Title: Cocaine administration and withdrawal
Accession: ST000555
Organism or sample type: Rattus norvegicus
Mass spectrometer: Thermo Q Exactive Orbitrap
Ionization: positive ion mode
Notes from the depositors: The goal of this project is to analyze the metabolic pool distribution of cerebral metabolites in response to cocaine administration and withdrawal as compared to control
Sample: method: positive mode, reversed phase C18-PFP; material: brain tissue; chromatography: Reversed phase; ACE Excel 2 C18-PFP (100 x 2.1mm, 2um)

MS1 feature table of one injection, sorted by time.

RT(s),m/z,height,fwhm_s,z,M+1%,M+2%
32,145.2,8.8e4,4,-,-,-
32,308.3,6.8e4,3,-,-,-
32,249.9,3.6e4,4,-,-,-
32,417.0,3.3e4,4,-,-,-
32,304.7,9.5e4,3,-,-,-
32,177.0,5.0e4,5,-,-,-
32,429.2,3.2e4,3,-,-,-
32,403.8,3.1e4,3,-,-,-
32,528.0,3.0e4,3,-,-,-
32,422.9,2.9e4,2,-,-,-
32,232.8,1.1e5,4,-,-,-
32,164.3,9.4e4,4,-,-,-
32,234.0,8.4e4,4,-,-,-
32,184.1,5.2e4,2,-,-,-
32,286.3,4.0e4,3,-,-,-
32,415.0,3.9e4,2,-,-,-
33,194.8,9.6e4,4,-,-,-
33,304.2,8.8e4,3,-,-,-
33,120.3,6.0e4,3,-,-,-
33,262.8,5.0e4,3,-,-,-
33,332.6,3.7e4,3,-,-,-
33,500.8,3.7e4,2,-,-,-
33,467.3,3.4e4,3,-,-,-
33,543.7,3.3e4,1,-,-,-
33,422.1,3.3e4,3,-,-,-
33,483.8,2.8e4,1,-,-,-
33,246.8,1.1e5,4,-,-,-
33,401.7,9.1e4,2,1,36,-
33,184.6,9.0e4,3,-,-,-
33,135.1,7.9e4,4,-,-,-
33,134.1,7.9e4,3,-,-,-
33,251.1,7.8e4,5,-,-,-
33,305.7,5.8e4,3,-,-,-
33,161.1,5.5e4,5,-,-,-
33,515.8,5.5e4,3,1,52,-
33,247.9,5.5e4,3,-,-,-
33,248.8,5.4e4,4,-,-,-
33,514.9,5.2e4,3,-,-,-
33,423.4,4.7e4,3,-,-,-
33,348.3,4.3e4,3,-,-,-
33,254.8,4.2e4,4,-,-,-
33,286.7,3.7e4,2,-,-,-
33,474.7,3.4e4,4,-,-,-
33,643.1,3.3e4,5,-,-,-
33,495.3,3.0e4,2,-,-,-
33,411.1,3.0e4,2,-,-,-
33,366.5,3.0e4,4,-,-,-
33,600.2,3.0e4,5,-,-,-
33,238.5,2.9e4,4,-,-,-
34,400.6,9.7e4,2,-,-,-
34,402.5,7.4e4,2,-,-,-
34,306.6,6.7e4,3,-,-,-
34,415.8,5.1e4,3,-,-,-
34,686.5,3.9e4,2,-,-,-
34,514.0,3.7e4,4,-,-,-
34,501.8,3.3e4,2,-,-,-
34,633.2,3.3e4,3,-,-,-
34,472.9,3.2e4,5,-,-,-
34,252.2,3.2e4,5,-,-,-
34,545.9,3.0e4,3,-,-,-
34,204.2,2.8e4,6,-,-,-
34,265.2,9.0e4,3,-,-,-
34,301.0,5.7e4,2,-,-,-
34,548.9,4.2e4,3,-,-,-
34,371.0,3.9e4,3,-,-,-
34,473.3,3.6e4,2,-,-,-
34,436.9,3.4e4,4,-,-,-
34,302.9,3.4e4,3,-,-,-
34,486.3,3.2e4,3,-,-,-
34,215.1,8.7e4,2,-,-,-
34,173.0,4.1e4,2,-,-,-
35,224.2,3.5e4,2,-,-,-
35,168.3,9.8e4,3,-,-,-
35,646.1,3.7e4,3,-,-,-
35,724.9,3.2e4,4,-,-,-
35,869.6,3.1e4,3,-,-,-
35,656.8,3.0e4,5,-,-,-
36,85.1,9.1e4,4,-,-,-
36,97.2,3.7e4,3,-,-,-
36,828.7,3.3e4,2,-,-,-
36,984.7,3.1e4,2,-,-,-
36,459.1,3.1e4,2,-,-,-
36,541.1,3.0e4,6,-,-,-
36,159.0,6.7e4,3,-,-,-
36,512.7,5.4e4,2,-,-,-
36,678.7,4.5e4,2,-,-,-
36,664.7,4.5e4,4,-,-,-
36,619.9,4.4e4,5,-,-,-
36,528.7,4.1e4,4,-,-,-
36,530.8,4.0e4,3,-,-,-
36,898.9,3.8e4,6,-,-,-
36,612.3,3.8e4,4,-,-,-
36,80.3,3.6e4,5,-,-,-
36,896.3,3.3e4,5,1,60,-
36,580.0,3.3e4,4,-,-,-
36,850.9,3.0e4,5,-,-,-
36,578.7,1.3e5,2,-,-,-
36,326.8,1.2e5,3,-,-,-
36,594.7,1.1e5,3,-,-,-
36,526.8,9.1e4,2,-,-,-
36,730.6,7.6e4,2,1,62,-
36,223.2,6.9e4,4,-,-,-
36,698.6,6.9e4,3,-,-,-
36,375.0,6.6e4,2,-,-,-
36,610.7,6.4e4,3,-,-,-
36,630.5,6.1e4,2,-,-,-
36,619.6,6.0e4,4,-,-,-
36,109.0,5.9e4,3,-,-,-
36,551.9,4.9e4,4,-,-,-
36,626.7,4.7e4,2,-,-,-
36,293.0,4.2e4,2,-,-,-
36,360.8,4.2e4,2,-,-,-
36,884.4,3.9e4,4,-,-,-
36,732.6,3.7e4,3,-,-,-
36,671.8,3.6e4,2,-,-,-
36,756.3,3.5e4,4,-,-,-
36,812.0,3.5e4,3,-,-,-
36,226.2,3.4e4,2,-,-,-
36,261.0,3.2e4,2,-,-,-
36,603.1,3.1e4,6,-,-,-
36,628.6,2.8e4,4,-,-,-
37,562.7,1.3e5,3,-,-,-
37,243.0,1.1e5,2,-,-,-
37,478.7,1.0e5,2,-,-,-
37,193.0,9.3e4,2,-,-,-
37,442.8,8.7e4,3,1,44,-
37,546.8,7.1e4,4,-,-,-
37,394.7,6.8e4,2,-,-,-
37,714.7,6.7e4,4,1,72,-
37,310.8,6.1e4,4,-,-,-
37,745.9,6.1e4,2,-,-,-
37,587.8,5.9e4,3,-,-,-
37,462.8,5.9e4,2,-,-,-
37,451.8,5.4e4,2,1,39,-
37,663.9,5.4e4,4,-,-,-
37,696.9,5.2e4,3,-,-,-
37,734.8,5.1e4,3,-,-,-
37,428.8,4.9e4,4,-,-,-
37,596.7,4.8e4,5,-,-,-
37,435.9,4.7e4,3,-,-,-
37,868.6,4.6e4,2,-,-,-
37,542.5,4.3e4,6,-,-,-
37,848.7,4.3e4,4,-,-,-
37,994.6,4.2e4,4,-,-,-
37,571.9,4.1e4,2,-,-,-
37,782.7,4.1e4,4,-,-,-
37,200.1,4.0e4,4,-,-,-
37,520.0,4.0e4,5,-,-,-
37,383.9,4.0e4,2,-,-,-
37,723.8,3.5e4,3,-,-,-
37,844.9,3.5e4,4,-,-,-
37,412.7,3.5e4,5,-,-,-
37,548.8,3.3e4,3,-,-,-
37,758.4,3.1e4,4,-,-,-
37,593.9,3.0e4,3,-,-,-
37,81.2,3.0e4,3,-,-,-
37,344.2,3.0e4,2,-,-,-
37,706.6,2.9e4,7,-,-,-
37,894.1,2.9e4,3,-,-,-
37,232.1,1.2e5,3,-,-,-
37,178.2,1.2e5,4,-,-,-
37,171.0,1.0e5,5,-,-,-
37,189.2,9.0e4,5,-,-,-
37,999.3,8.5e4,2,-,-,-
37,662.1,6.7e4,2,-,-,-
37,809.0,6.6e4,3,-,-,-
37,480.9,6.5e4,3,-,-,-
37,580.6,6.4e4,3,-,-,-
37,678.3,6.1e4,3,-,-,-
37,535.8,6.0e4,3,-,-,-
37,622.9,6.0e4,3,-,-,-
37,897.8,5.9e4,3,-,-,-
37,648.6,5.8e4,4,1,48,-
37,941.8,5.4e4,2,-,-,-
37,905.8,5.4e4,1,-,-,-
37,655.7,5.4e4,3,-,-,-
37,759.5,5.4e4,3,-,-,-
37,933.5,5.4e4,3,-,-,-
37,284.0,5.3e4,2,-,-,-
37,519.6,5.3e4,3,-,-,-
37,368.0,5.0e4,3,-,-,-
37,995.9,4.9e4,5,1,84,-
37,637.9,4.9e4,3,-,-,-
37,537.7,4.8e4,3,-,-,-
37,735.7,4.7e4,2,1,56,-
37,605.6,4.7e4,3,-,-,-
37,696.6,4.5e4,3,-,-,-
37,976.3,4.5e4,2,1,90,-
37,697.9,4.4e4,2,-,-,-
37,700.8,4.4e4,5,-,-,-
37,632.8,4.4e4,4,-,-,-
37,650.8,4.4e4,7,-,-,-
37,227.2,4.3e4,3,-,-,-
37,747.9,4.3e4,3,-,-,-
37,762.8,4.3e4,3,-,-,-
37,521.8,4.3e4,2,-,-,-
37,951.5,4.2e4,2,-,-,-
37,832.1,4.2e4,2,-,-,-
37,749.3,4.2e4,5,-,-,-
37,631.7,4.1e4,3,-,-,-
